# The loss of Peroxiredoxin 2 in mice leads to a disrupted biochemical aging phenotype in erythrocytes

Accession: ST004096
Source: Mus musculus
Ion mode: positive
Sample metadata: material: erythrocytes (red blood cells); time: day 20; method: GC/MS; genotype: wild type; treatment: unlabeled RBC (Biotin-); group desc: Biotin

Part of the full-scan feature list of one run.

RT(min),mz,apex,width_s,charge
3.18,53.1,1.0e5,2,-
3.18,50.4,9.3e4,1,-
3.18,107.0,6.5e4,2,-
3.18,52.1,2.6e5,1,-
3.18,145.1,2.4e5,1,-
3.18,79.0,2.3e5,1,-
3.18,87.1,2.0e5,2,-
3.18,65.2,1.9e5,1,-
3.18,66.9,1.8e5,1,-
3.18,150.2,1.4e5,1,-
3.18,103.1,1.4e5,2,-
3.18,132.0,1.4e5,2,-
3.18,51.2,1.3e5,2,-
3.18,81.0,1.1e5,1,-
3.18,144.4,1.1e5,2,-
3.18,180.2,1.0e5,1,-
3.18,98.0,1.0e5,2,-
3.18,101.8,8.2e4,2,-
3.18,136.1,8.1e4,2,-
3.18,138.5,7.4e4,1,-
3.18,143.2,7.3e4,2,-
3.18,94.1,6.7e4,1,-
3.18,123.1,6.1e4,2,-
3.18,117.0,2.8e5,2,-
3.18,115.0,2.1e5,1,-
3.18,194.1,1.8e5,4,-
3.18,95.0,1.2e5,1,-
3.18,139.2,1.1e5,2,-
3.18,80.2,7.8e4,2,-
3.18,83.1,6.1e4,2,-
3.19,60.1,1.7e5,2,-
3.19,88.0,1.4e5,1,-
3.19,54.1,1.1e5,2,-
3.19,119.9,2.0e5,4,-
3.21,281.7,6.1e4,3,-
3.23,121.2,6.0e4,2,-
3.23,113.4,8.2e4,1,-
3.24,132.6,8.6e4,3,-
3.25,186.8,8.8e4,4,-
3.25,86.9,8.5e4,2,-
3.25,191.1,2.0e5,5,-
3.26,187.6,1.8e5,4,-
3.26,221.1,7.3e4,3,-
3.26,145.9,9.0e4,2,-
3.27,97.0,1.6e5,1,-
3.27,62.7,6.3e4,3,-
3.27,50.5,7.6e4,1,-
3.28,154.2,6.2e4,1,-
3.28,83.5,9.2e4,2,-
3.29,95.0,2.6e5,1,-
3.29,93.1,2.4e5,1,-
3.29,117.1,2.3e5,1,-
3.29,153.1,1.8e5,1,-
3.29,158.2,1.2e5,1,-
3.29,83.0,8.3e4,2,-
3.29,116.2,1.6e5,2,-
3.30,143.2,1.5e5,1,-
3.30,54.1,1.0e5,1,-
3.30,64.6,9.5e4,1,-
3.30,115.9,9.1e4,3,-
3.30,115.1,8.8e4,2,-
3.30,85.1,6.7e4,5,-
3.30,114.2,9.5e4,1,-
3.30,142.3,6.4e4,2,-
3.30,60.1,8.6e4,3,-
3.30,118.8,7.4e4,2,-
3.30,283.2,7.3e4,2,-
3.31,88.1,1.8e5,2,-
3.31,132.6,1.2e5,2,-
3.31,170.1,1.1e5,1,-
3.31,61.1,7.1e4,3,-
3.31,99.2,6.8e4,3,-
3.31,208.1,2.3e5,3,-
3.31,189.3,1.4e5,2,-
3.31,196.1,1.1e5,2,-
3.31,87.5,1.0e5,1,-
3.32,194.2,7.9e4,3,-
3.32,119.2,7.0e4,5,-
3.32,190.4,7.9e4,2,-
3.32,51.2,6.8e4,2,-
3.34,50.4,6.7e4,1,-
3.34,242.1,8.0e4,1,-
3.35,265.0,6.8e4,2,-
3.35,99.2,1.5e5,1,-
3.35,96.0,9.4e4,1,-
3.35,104.1,7.6e4,2,-
3.37,190.1,9.3e4,1,-
3.37,267.2,6.9e4,2,-
3.37,113.1,6.8e4,2,-
3.37,189.1,2.6e5,1,-
3.37,52.1,1.7e5,1,-
3.37,132.1,1.1e5,1,-
3.37,202.6,1.0e5,2,-
3.37,201.9,1.0e5,2,-
3.37,133.1,2.2e5,1,-
3.37,67.0,1.5e5,1,-
3.37,78.1,1.3e5,3,-
3.37,187.2,1.1e5,2,-
3.37,51.0,8.3e4,3,-
3.38,65.1,1.1e5,2,-
3.38,199.9,1.1e5,1,-
3.39,119.7,2.4e5,1,-
3.40,282.1,8.0e4,5,-
3.41,156.7,1.8e5,2,-
3.41,98.2,1.3e5,1,-
3.41,67.1,1.3e5,2,-
3.41,84.1,1.0e5,4,-
3.41,206.2,9.7e4,1,-
3.41,141.2,7.5e4,2,-
3.41,155.8,6.5e4,1,-
3.41,114.1,1.5e5,2,-
3.41,88.1,1.3e5,1,-
3.41,53.0,1.1e5,2,-
3.41,95.1,7.2e4,2,-
3.41,140.4,7.0e4,2,-
3.41,89.1,6.7e4,2,-
3.41,151.0,6.2e4,2,-
3.42,132.1,1.3e5,2,-
3.42,241.1,1.2e5,1,-
3.42,64.1,1.5e5,2,-
3.42,242.2,6.7e4,2,-
3.43,267.2,1.4e5,1,-
3.43,170.1,8.8e4,4,-
3.44,129.0,2.3e5,2,-
3.44,148.1,1.7e5,2,-
3.44,149.1,1.2e5,2,-
3.45,128.2,1.5e5,1,-
3.45,156.3,6.3e4,2,-
3.45,187.8,1.8e5,1,-
3.45,173.1,1.2e5,1,-
3.45,60.1,1.0e5,1,-
3.45,267.1,8.0e4,1,-
3.47,240.9,1.1e5,2,-
3.47,66.2,9.4e4,2,-
3.47,145.7,6.3e4,1,-
3.47,241.3,6.3e4,1,-
3.48,265.1,7.0e4,1,-
3.49,78.4,6.4e4,2,-
3.49,98.4,1.8e5,2,-
3.49,65.8,1.0e5,2,-
3.49,186.9,6.8e4,2,-
3.50,79.6,2.9e5,1,-
3.50,158.2,2.5e5,1,-
3.50,132.2,2.5e5,1,-
3.50,191.2,2.2e5,4,-
3.50,83.1,1.2e5,2,-
3.50,159.1,8.9e4,1,-
3.50,97.8,8.2e4,2,-
3.50,119.1,8.0e4,2,-
3.50,128.3,7.9e4,2,-
3.50,190.2,2.7e5,1,-
3.50,118.1,1.6e5,1,-
3.50,83.9,1.4e5,2,-
3.50,103.1,1.4e5,2,-
3.50,170.8,9.8e4,2,-
3.50,76.1,2.4e5,1,-
3.50,79.1,1.1e5,1,-
3.51,111.2,1.5e5,1,-
3.51,237.1,1.2e5,1,-
3.51,209.1,1.2e5,9,1
3.51,96.0,1.1e5,2,-
3.51,68.1,2.8e5,1,-
3.51,51.1,9.7e4,2,-
3.51,51.9,9.2e4,2,-
3.52,53.1,1.6e5,1,-
3.52,282.1,9.8e4,5,-
3.52,67.1,6.4e4,2,-
3.52,52.1,8.5e4,2,-
3.53,178.1,2.8e5,2,1
3.53,162.0,9.8e4,1,-
3.54,152.0,8.3e4,2,-
3.54,130.5,9.2e4,1,-
3.54,190.2,9.2e4,2,-
3.55,170.4,2.0e5,2,-
3.55,155.2,1.5e5,3,-
3.55,186.3,1.1e5,1,-
3.55,62.7,1.0e5,1,-
3.55,79.1,8.2e4,2,-
3.55,187.2,7.4e4,4,-
3.55,126.0,6.1e4,2,-
3.55,168.2,6.0e4,2,-
3.55,140.1,2.3e5,1,-
3.55,154.8,1.4e5,2,-
3.55,50.4,6.9e4,2,-
3.56,129.2,2.9e5,2,-
3.56,53.1,2.7e5,1,-
3.56,112.1,1.6e5,1,-
3.56,96.0,1.4e5,1,-
3.56,82.2,1.3e5,1,-
3.56,65.4,1.1e5,2,-
3.56,133.1,1.1e5,2,-
3.56,154.1,7.9e4,1,-
3.56,80.9,6.6e4,2,-
3.56,125.5,6.3e4,1,-
3.56,83.2,1.8e5,1,-
3.56,127.1,1.6e5,2,-
3.56,97.3,1.5e5,2,-
3.56,67.1,1.3e5,2,-
3.56,139.0,1.2e5,1,-
3.56,206.4,1.2e5,2,-
